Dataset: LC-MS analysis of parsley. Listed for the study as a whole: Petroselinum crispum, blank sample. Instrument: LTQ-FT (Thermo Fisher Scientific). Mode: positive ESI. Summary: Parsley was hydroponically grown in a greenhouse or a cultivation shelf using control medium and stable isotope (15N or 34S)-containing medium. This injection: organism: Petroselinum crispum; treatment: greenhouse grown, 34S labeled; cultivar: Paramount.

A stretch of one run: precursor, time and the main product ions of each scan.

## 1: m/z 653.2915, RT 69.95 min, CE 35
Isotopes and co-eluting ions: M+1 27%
{"masses": [251.241, 271.049, 272.186, 273.166, 295.185, 369.260, 422.094, 441.294, 459.128, 469.222, 477.064, 491.128, 503.240, 519.270, 520.105, 521.176, 564.702, 566.159, 567.160, 572.383, 593.353, 607.100, 607.840, 609.737, 612.415, 616.785, 635.025, 635.778],
 "heights": [0.05, 0.80, 0.65, 0.50, 0.04, 0.05, 0.04, 0.49, 0.06, 0.18, 0.09, 0.04, 0.04, 0.15, 0.47, 1.00, 0.04, 0.08, 0.26, 0.05, 0.12, 0.04, 0.05, 0.03, 0.06, 0.05, 0.26, 0.04]}

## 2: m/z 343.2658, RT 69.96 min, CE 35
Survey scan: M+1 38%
{"masses": [307.259, 314.367, 325.306],
 "heights": [0.04, 0.18, 1.00]}

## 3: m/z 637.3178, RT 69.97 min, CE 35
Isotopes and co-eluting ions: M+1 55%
{"masses": [425.219, 453.321],
 "heights": [1.00, 0.54]}

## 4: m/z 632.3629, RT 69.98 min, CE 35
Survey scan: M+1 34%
{"masses": [417.284, 418.419, 435.380, 436.394, 578.999, 580.356, 598.058, 615.145, 616.055],
 "heights": [0.03, 0.13, 0.29, 0.64, 0.03, 1.00, 0.06, 0.05, 0.03]}

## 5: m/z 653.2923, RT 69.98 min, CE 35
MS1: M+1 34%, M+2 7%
{"masses": [242.074, 270.953, 272.153, 273.244, 307.166, 323.170, 369.277, 381.407, 403.195, 421.428, 435.324, 441.237, 451.335, 469.276, 474.013, 496.364, 511.474, 519.298, 520.064, 521.215, 564.433, 566.650, 595.484, 609.417, 634.938, 635.586, 640.765, 643.903],
 "heights": [0.09, 0.96, 1.00, 0.59, 0.04, 0.05, 0.04, 0.04, 0.06, 0.06, 0.08, 0.41, 0.06, 0.29, 0.04, 0.06, 0.04, 0.18, 0.17, 0.96, 0.14, 0.07, 0.08, 0.08, 0.17, 0.16, 0.10, 0.06]}

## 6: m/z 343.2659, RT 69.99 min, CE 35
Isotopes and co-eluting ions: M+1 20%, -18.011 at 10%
{"masses": [307.241, 314.340, 315.385, 325.279],
 "heights": [0.05, 0.11, 0.06, 1.00]}

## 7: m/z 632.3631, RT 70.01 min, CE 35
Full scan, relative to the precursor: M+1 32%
{"masses": [417.210, 418.249, 436.396, 579.774, 580.411, 598.038, 615.242],
 "heights": [0.04, 0.17, 0.70, 0.19, 1.00, 0.06, 0.07]}

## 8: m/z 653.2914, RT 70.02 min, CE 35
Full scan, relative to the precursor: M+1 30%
{"masses": [271.147, 272.157, 273.161, 290.291, 294.096, 295.343, 309.041, 347.219, 401.394, 415.266, 434.916, 441.203, 469.264, 475.343, 477.026, 503.260, 519.043, 520.109, 521.037, 553.263, 564.497, 567.110, 589.865, 593.542, 599.249, 607.563, 625.348, 635.120],
 "heights": [1.00, 0.59, 0.74, 0.05, 0.06, 0.03, 0.03, 0.04, 0.05, 0.07, 0.08, 0.46, 0.15, 0.04, 0.05, 0.06, 0.09, 0.39, 0.99, 0.04, 0.03, 0.04, 0.05, 0.05, 0.03, 0.04, 0.04, 0.19]}

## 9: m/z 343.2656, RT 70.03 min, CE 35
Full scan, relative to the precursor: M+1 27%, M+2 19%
{"masses": [307.214, 314.362, 325.271],
 "heights": [0.04, 0.14, 1.00]}

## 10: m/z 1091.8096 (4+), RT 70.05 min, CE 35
{"masses": [771.264, 806.112, 865.891, 928.690, 929.524, 1011.283, 1017.815, 1021.828, 1054.382, 1058.868, 1072.249, 1073.459, 1076.142, 1105.343, 1142.990, 1192.056, 1221.015, 1259.016, 1279.706, 1301.765, 1313.329, 1336.733, 1353.812, 1362.445, 1392.722, 1411.345, 1572.533, 1607.617],
 "heights": [0.14, 0.25, 0.19, 0.35, 0.13, 0.11, 0.12, 0.64, 0.18, 0.64, 0.14, 0.15, 0.15, 0.57, 1.00, 0.27, 0.78, 0.29, 0.12, 0.14, 0.11, 0.13, 0.17, 0.79, 0.29, 0.49, 0.11, 0.15]}

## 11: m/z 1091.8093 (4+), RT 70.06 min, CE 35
{"masses": [788.533, 928.770, 963.757, 1022.254, 1028.360, 1047.927, 1048.595, 1054.558, 1058.841, 1072.336, 1143.301, 1192.008, 1221.274, 1279.741, 1303.563, 1307.835, 1313.633, 1319.382, 1336.311, 1356.727, 1362.562, 1392.852, 1393.459, 1411.519, 1516.017, 1608.530, 1657.602, 1714.348],
 "heights": [0.06, 0.13, 0.10, 0.14, 0.06, 0.08, 0.07, 0.07, 0.69, 0.23, 0.35, 0.45, 0.29, 0.10, 0.06, 0.07, 0.15, 0.09, 0.07, 0.14, 1.00, 0.21, 0.26, 0.23, 0.12, 0.07, 0.07, 0.09]}

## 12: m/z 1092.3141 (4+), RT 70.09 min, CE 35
{"masses": [928.946, 984.966, 985.867, 1010.751, 1022.017, 1023.802, 1048.841, 1058.836, 1072.617, 1105.479, 1137.147, 1143.236, 1191.917, 1220.984, 1223.255, 1279.715, 1281.410, 1313.562, 1336.195, 1353.134, 1362.329, 1363.237, 1392.947, 1411.591, 1436.702, 1594.183, 1657.257, 1714.218],
 "heights": [0.08, 0.09, 0.07, 0.09, 0.07, 0.07, 0.07, 1.00, 0.13, 0.24, 0.07, 0.08, 0.17, 0.36, 0.08, 0.12, 0.08, 0.19, 0.14, 0.07, 0.54, 0.11, 0.41, 0.17, 0.07, 0.07, 0.07, 0.08]}
